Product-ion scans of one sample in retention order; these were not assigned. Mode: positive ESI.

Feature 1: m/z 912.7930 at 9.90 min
strong (>30%): 59.059
medium (5-30%): 42.035 218.264 43.050 60.079 42.055 60.056 374.343 59.090 609.491 45.917 523.163
weak (<5%): 587.360 642.105

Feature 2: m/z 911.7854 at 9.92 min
strong (>30%): 59.061
medium (5-30%): 725.395 389.917 60.084 328.995 155.158 604.527 555.278 696.755 823.521 533.825 806.652 446.783 437.382

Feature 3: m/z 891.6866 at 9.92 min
strong (>30%): 891.693 241.836 872.351 721.823
medium (5-30%): 242.118 844.663 236.747 58.047 405.414 87.077 230.138 198.912 686.814 786.679

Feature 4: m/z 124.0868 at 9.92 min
strong (>30%): 42.035
medium (5-30%): 77.004 42.068 80.044 98.862 47.995

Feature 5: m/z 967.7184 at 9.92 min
strong (>30%): 967.718
medium (5-30%): 685.454 397.405 351.726 348.981 681.925 88.076 375.145 507.076 689.932 390.836 717.528 728.695 107.001

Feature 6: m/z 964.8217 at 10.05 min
strong (>30%): 59.061
medium (5-30%): 60.082 60.064 40.028 65.006 893.254 946.128 577.361
weak (<5%): 214.846 683.831 542.049 429.074 624.301 331.867

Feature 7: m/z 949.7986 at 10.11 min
strong (>30%): 45.044 651.532 83.082 627.539 628.522 932.765 95.083 649.496 93.071 625.513 137.131 179.182 629.541 323.270

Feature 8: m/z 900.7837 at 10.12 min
strong (>30%): 45.046 602.515 601.512
medium (5-30%): 600.511 603.517 599.493 578.507 882.747 121.098 106.070 264.242 883.762 340.305 67.053

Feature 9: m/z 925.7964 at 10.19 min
strong (>30%): 45.045 577.504 628.547 651.513 650.519 401.257 576.504 174.108 577.550 578.525 57.072 83.084 137.129 627.555

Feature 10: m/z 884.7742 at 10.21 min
strong (>30%): 563.504
medium (5-30%): 571.277 287.230 867.727 561.482 149.088 269.220 585.485 232.123 369.148 207.113 678.394 299.256 625.504

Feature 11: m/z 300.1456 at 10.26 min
strong (>30%): 106.065 93.061 300.144 180.084
medium (5-30%): 282.139 77.039 67.041 208.048 107.073 67.058 69.945 273.184 251.854 276.831

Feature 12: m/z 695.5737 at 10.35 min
strong (>30%): 695.576 327.228
medium (5-30%): 81.066 76.959 664.476
weak (<5%): 374.741 217.195 339.132 199.902 435.058 59.980 200.129 81.089 183.073

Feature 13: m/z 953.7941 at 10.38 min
strong (>30%): 45.044 602.510 653.541 603.513 652.541 654.547
medium (5-30%): 434.319 266.255 655.524 99.104 654.627 92.060 265.252 135.122

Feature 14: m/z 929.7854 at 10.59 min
strong (>30%): 45.045 631.553 629.531
medium (5-30%): 628.538 46.065 603.514 604.508 45.062 600.503 482.335 630.548 601.566 625.536 265.247

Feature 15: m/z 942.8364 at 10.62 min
strong (>30%): 59.063 60.081
medium (5-30%): 60.056 796.240 922.492 638.950 251.062 180.092 336.810 181.103 897.235 222.020 221.259 427.143

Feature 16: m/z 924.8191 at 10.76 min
strong (>30%): 651.553 889.789 267.270 239.238 367.295
medium (5-30%): 71.085 623.554 889.896 413.323 651.668 276.964 898.102 239.278 601.490

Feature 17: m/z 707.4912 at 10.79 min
strong (>30%): 45.044 192.097
medium (5-30%): 545.972 505.160 663.445 607.378 180.778 435.261 539.021 599.829 386.724 429.982 47.999 588.697

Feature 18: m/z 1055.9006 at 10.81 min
strong (>30%): 785.604 757.615 477.262
medium (5-30%): 421.202 758.632 701.556 405.296 431.264 461.334 786.598 815.269 375.207 598.142 767.861

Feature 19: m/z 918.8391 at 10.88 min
strong (>30%): 59.061 60.080
medium (5-30%): 61.084 505.228 501.889
weak (<5%): 111.069 90.984 158.982 408.344 645.952 527.095 855.096 584.995 543.282

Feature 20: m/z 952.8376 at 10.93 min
strong (>30%): 651.559 917.801 99.084
medium (5-30%): 589.576 679.580 653.562 111.043 655.556 918.799 934.877 203.186 191.188 604.523 95.054

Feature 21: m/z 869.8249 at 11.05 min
strong (>30%): 582.553 584.555
medium (5-30%): 583.550 85.103 583.592 71.084
weak (<5%): 585.566 588.168 109.097 473.754 584.652 498.088 584.095 583.696

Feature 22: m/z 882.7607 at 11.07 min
strong (>30%): 882.765
medium (5-30%): 757.884 603.525
weak (<5%): 664.740 121.091 541.986 202.121 599.491 49.933 598.485 610.738 578.502 469.524 422.935

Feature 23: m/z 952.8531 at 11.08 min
strong (>30%): 651.560 679.584 111.043 917.821
medium (5-30%): 227.177 267.273 95.047 313.242 374.158 70.992 95.083 917.453 69.051 81.070

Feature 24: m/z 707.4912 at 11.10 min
strong (>30%): 45.047
medium (5-30%): 663.442 131.982 272.337
weak (<5%): 566.857 573.789 283.695 426.652 135.102 122.880 542.793 283.762 196.055 282.197

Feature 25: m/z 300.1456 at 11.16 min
strong (>30%): 106.061 93.057 180.092
medium (5-30%): 282.140 41.012 55.054 270.106 93.112 250.063 67.059 67.082 180.169 127.863 106.113

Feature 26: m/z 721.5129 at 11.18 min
strong (>30%): 59.061
medium (5-30%): 397.272 551.311 127.150 663.444 157.067 685.850 192.126 279.762 383.365 486.376 624.960 433.708 503.977

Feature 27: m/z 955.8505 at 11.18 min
strong (>30%): 147.110 287.233 111.042 85.100 606.544 655.550 199.143 633.572 955.851 203.180 605.555
medium (5-30%): 85.069 149.127 270.233

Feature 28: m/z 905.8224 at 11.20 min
strong (>30%): 606.561 605.548 577.525 631.577 245.234 76.078 604.539
medium (5-30%): 578.528 603.530 239.234 97.101 871.677 509.006 632.543

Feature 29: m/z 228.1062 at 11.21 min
strong (>30%): 93.063 106.062 186.062
medium (5-30%): 104.052 226.100 78.035 93.110 225.906 55.055 143.068

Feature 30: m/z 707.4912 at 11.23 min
strong (>30%): 45.046
medium (5-30%): 663.457 609.427 707.488 219.767 62.005 556.239 551.780 416.452 535.923 688.983 144.998 186.829 581.694

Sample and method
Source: Rattus norvegicus
Method: lipidomics CSH MS/MS positive
Group: pooled sample per diet group
Treatment: whole grain waxy flour control
Material: plasma
Data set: Metabolomics Workbench ST000343 - GNPS - Modification of metabolites by gut microbiota in response to diet
Tags: Metabolomics Workbench, ST000343, Case-Control (3 groups)
